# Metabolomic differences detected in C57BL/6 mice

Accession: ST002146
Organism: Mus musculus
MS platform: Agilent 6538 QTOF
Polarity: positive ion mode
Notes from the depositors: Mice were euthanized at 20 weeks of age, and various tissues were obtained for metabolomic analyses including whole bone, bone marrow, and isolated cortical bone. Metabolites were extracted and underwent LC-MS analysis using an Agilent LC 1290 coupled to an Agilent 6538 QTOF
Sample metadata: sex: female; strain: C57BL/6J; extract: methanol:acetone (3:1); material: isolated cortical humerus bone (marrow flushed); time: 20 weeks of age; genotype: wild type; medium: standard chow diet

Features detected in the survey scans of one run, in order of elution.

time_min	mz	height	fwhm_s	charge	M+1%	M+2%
2.14	314.187	1.6e3	18	-	-	-
2.14	705.573	1.6e3	20	-	-	-
2.14	592.899	1.4e3	7	-	-	-
2.16	465.815	1.9e3	14	-	-	-
2.16	609.888	1.6e3	10	-	-	-
2.16	225.029	1.5e3	10	-	-	-
2.18	597.302	6.9e3	19	-	-	-
2.18	523.262	5.7e3	16	-	-	-
2.18	358.222	3.4e3	33	-	-	-
2.18	464.270	2.5e3	12	-	-	-
2.18	119.123	2.5e3	68	-	-	-
2.18	324.241	2.3e3	27	-	-	-
2.18	811.780	1.9e3	7	-	-	-
2.20	233.906	3.2e3	14	-	-	-
2.20	116.988	2.5e3	26	-	-	-
2.20	386.873	2.5e3	31	-	-	-
2.20	456.926	2.0e3	16	-	-	-
2.20	287.961	1.9e3	20	-	-	-
2.20	445.270	1.6e3	7	-	-	-
2.20	886.821	1.2e3	12	-	-	-
2.20	903.818	1.1e3	10	-	-	-
2.23	957.527	5.5e3	8	1	43	-
2.23	1025.780	4.0e3	14	-	-	-
2.23	128.104	3.5e3	86	-	-	-
2.23	109.084	2.7e3	56	-	-	-
2.23	522.849	2.2e3	12	-	-	-
2.23	165.135	2.2e3	34	-	-	-
2.23	284.326	2.1e3	56	-	-	-
2.23	282.271	1.7e3	15	-	-	-
2.23	881.830	1.6e3	12	-	-	-
2.23	1331.693	1.6e3	8	-	-	-
2.23	539.836	1.5e3	7	-	-	-
2.25	453.786	6.5e3	14	-	-	-
2.25	371.159	6.0e3	27	-	-	-
2.25	160.127	5.3e3	8	-	-	-
2.25	991.780	3.5e3	14	-	-	-
2.25	468.295	2.7e3	18	-	-	-
2.25	240.963	2.3e3	27	-	-	-
2.25	318.884	1.7e3	12	-	-	-
2.25	896.766	1.6e3	10	-	-	-
2.25	1100.723	1.6e3	11	-	-	-
2.25	164.104	1.5e3	49	-	-	-
2.25	277.917	1.4e3	8	-	-	-
2.27	529.294	6.9e3	10	-	-	-
2.27	157.136	3.4e3	16	-	-	-
2.27	1212.728	2.7e3	15	-	-	-
2.27	909.523	2.6e3	10	-	-	-
2.27	1067.753	1.9e3	26	-	-	-
2.27	873.816	1.3e3	15	-	-	-
2.29	517.218	4.7e3	20	-	-	-
2.29	258.275	2.7e3	34	-	-	-
2.29	864.841	1.9e3	30	-	-	-
2.29	880.809	1.5e3	8	-	-	-
2.29	856.817	1.5e3	7	-	-	-
2.29	803.497	1.4e3	7	-	-	-
2.29	278.231	1.2e3	10	-	-	-
2.32	726.802	3.5e3	33	-	-	-
2.32	794.796	2.8e3	35	-	-	-
2.32	475.298	2.5e3	25	-	-	-
2.32	400.334	2.1e3	14	-	-	-
2.32	132.099	2.0e3	37	-	-	-
2.32	507.128	1.6e3	10	-	-	-
2.32	518.334	1.6e3	12	-	-	-
2.32	1236.699	1.4e3	19	-	-	-
2.32	185.958	1.3e3	10	-	-	-
2.34	284.179	6.0e3	57	-	-	-
2.34	634.865	4.3e3	40	-	-	-
2.34	437.867	3.6e3	42	-	-	-
2.34	336.918	3.6e3	10	-	-	-
2.34	1144.754	3.3e3	20	-	-	-
2.34	233.056	3.1e3	14	-	-	-
2.34	208.147	2.9e3	16	-	-	-
2.34	369.880	2.5e3	40	-	-	-
2.34	472.898	2.4e3	12	-	-	-
2.34	420.882	2.1e3	11	-	-	-
2.34	913.779	2.0e3	11	-	-	-
2.34	379.188	2.0e3	12	-	-	-
2.34	624.837	1.9e3	12	-	-	-
2.34	127.118	1.8e3	38	-	-	-
2.34	846.799	1.8e3	14	-	-	-
2.34	1186.733	1.3e3	15	-	-	-
2.36	498.891	5.7e3	46	-	-	-
2.36	315.156	5.2e3	33	-	-	-
2.36	566.880	5.1e3	44	-	-	-
2.36	923.798	5.1e3	11	1	26	-
2.36	702.850	4.9e3	8	-	-	-
2.36	625.863	4.4e3	16	-	-	-
2.36	693.843	3.4e3	16	-	-	-
2.36	862.779	2.8e3	35	-	-	-
2.36	256.957	2.8e3	45	-	-	-
2.36	608.866	2.7e3	29	-	-	-
2.36	404.912	2.7e3	10	-	-	-
2.36	510.336	2.7e3	5	-	-	-
2.36	829.814	2.4e3	16	-	-	-
2.36	1135.739	2.2e3	12	-	-	-
2.36	958.783	1.9e3	27	-	-	-
2.36	1066.740	1.9e3	23	-	-	-
2.36	1117.724	1.7e3	15	-	-	-
2.36	744.839	1.6e3	7	-	-	-
2.36	1253.682	1.5e3	20	-	-	-
2.36	301.140	1.5e3	10	-	-	-
2.36	1467.683	1.5e3	14	-	-	-
2.36	448.903	1.5e3	12	-	-	-
2.36	1416.697	1.4e3	10	-	-	-
2.36	1185.713	1.4e3	10	-	-	-
2.36	956.780	1.4e3	7	-	-	-
2.36	1049.748	1.3e3	20	-	-	-
2.39	940.790	6.5e3	33	-	-	-
2.39	947.578	6.1e3	33	1	56	-
2.39	855.814	5.7e3	25	-	-	-
2.39	557.874	4.0e3	12	-	-	-
2.39	1076.765	4.0e3	22	-	-	-
2.39	625.854	3.9e3	44	-	-	-
2.39	214.248	3.7e3	42	-	-	-
2.39	573.840	3.6e3	46	-	-	-
2.39	777.799	2.8e3	27	-	-	-
2.39	487.829	2.7e3	11	-	-	-
2.39	930.764	2.6e3	33	-	-	-
2.39	778.818	2.5e3	25	-	-	-
2.39	202.175	2.2e3	45	-	-	-
2.39	352.890	2.1e3	33	-	-	-
2.39	760.812	2.0e3	7	-	-	-
2.39	897.805	2.0e3	18	-	-	-
2.39	189.067	1.9e3	16	-	-	-
2.39	998.752	1.9e3	27	-	-	-
2.39	914.793	1.8e3	33	-	-	-
2.39	1050.770	1.7e3	19	-	-	-
2.39	1033.774	1.7e3	5	-	-	-
2.39	468.288	1.7e3	10	-	-	-
2.39	965.784	1.6e3	10	-	-	-
2.39	953.548	1.5e3	12	-	-	-
2.39	1009.781	1.5e3	11	-	-	-
2.39	1501.666	1.3e3	12	-	-	-
2.39	1000.766	1.2e3	18	-	-	-
2.41	200.950	6.7e3	19	-	-	-
2.41	928.606	5.2e3	12	-	-	-
2.41	1093.755	4.8e3	31	-	-	-
2.41	551.305	4.0e3	31	2	60	-
2.41	1161.741	3.7e3	34	-	-	-
2.41	489.882	3.7e3	35	-	-	-
2.41	208.152	3.5e3	23	-	-	-
2.41	574.857	3.5e3	19	-	-	-
2.41	421.896	3.4e3	41	-	-	-
2.41	1001.551	3.2e3	11	1	54	-
2.41	490.314	3.2e3	10	-	-	-
2.41	1297.716	2.9e3	15	-	-	-
2.41	505.852	2.4e3	38	-	-	-
2.41	511.830	2.4e3	38	-	-	-
2.41	467.287	2.3e3	16	-	-	-
2.41	1083.729	2.0e3	18	-	-	-
2.41	931.791	2.0e3	27	-	-	-
2.41	1450.672	1.9e3	27	-	-	-
2.41	1015.749	1.9e3	22	-	-	-
2.41	999.775	1.8e3	18	-	-	-
2.41	497.315	1.6e3	10	-	-	-
2.41	1202.705	1.4e3	29	-	-	-
2.41	908.638	1.1e3	10	-	-	-
2.43	1025.768	6.0e3	30	-	-	-
2.43	160.132	5.7e3	18	-	-	-
2.43	1042.758	5.4e3	19	-	-	-
2.43	451.796	4.9e3	15	2	69	-
2.43	642.847	3.5e3	30	-	-	-
2.43	574.865	3.3e3	35	-	-	-
2.43	196.128	3.2e3	42	-	-	-
2.43	710.839	3.1e3	26	-	-	-
2.43	658.817	2.9e3	40	-	-	-
2.43	949.538	2.7e3	14	1	58	-
2.43	879.769	2.6e3	34	-	-	-
2.43	1399.685	2.5e3	27	-	-	-
2.43	1365.698	2.3e3	25	-	-	-
2.43	982.780	2.0e3	31	-	-	-
2.43	353.910	2.0e3	27	-	-	-
2.43	561.239	1.9e3	16	-	-	-
2.43	863.799	1.8e3	22	-	-	-
2.43	591.849	1.8e3	5	-	-	-
2.43	1151.715	1.7e3	33	-	-	-
2.43	1236.684	1.6e3	11	-	-	-
2.43	1153.753	1.1e3	7	-	-	-
2.45	121.102	5.3e3	44	-	-	-
2.45	1110.746	4.9e3	30	-	-	-
2.45	1178.733	4.5e3	27	-	-	-
2.45	551.804	4.1e3	12	-	-	-
2.45	142.119	3.5e3	49	-	-	-
2.45	1246.717	3.4e3	31	-	-	-
2.45	1229.725	3.4e3	30	-	-	-
2.45	1348.700	2.7e3	31	-	-	-
2.45	1314.706	2.5e3	31	-	-	-
2.45	947.755	2.2e3	35	-	-	-
2.45	1015.737	2.1e3	15	-	-	-
2.45	1219.705	1.8e3	29	1	83	-
2.45	1016.771	1.6e3	19	-	-	-
2.45	1084.749	1.4e3	19	-	-	-
2.45	1518.659	1.3e3	14	-	-	-
2.48	974.775	6.7e3	30	-	-	-
2.48	451.803	6.7e3	8	-	-	-
2.48	154.120	3.2e3	54	-	-	-
2.48	1280.700	2.7e3	14	-	-	-
2.48	106.955	2.7e3	23	-	-	-
2.48	590.826	2.7e3	11	-	-	-
2.48	282.271	2.3e3	18	-	-	-
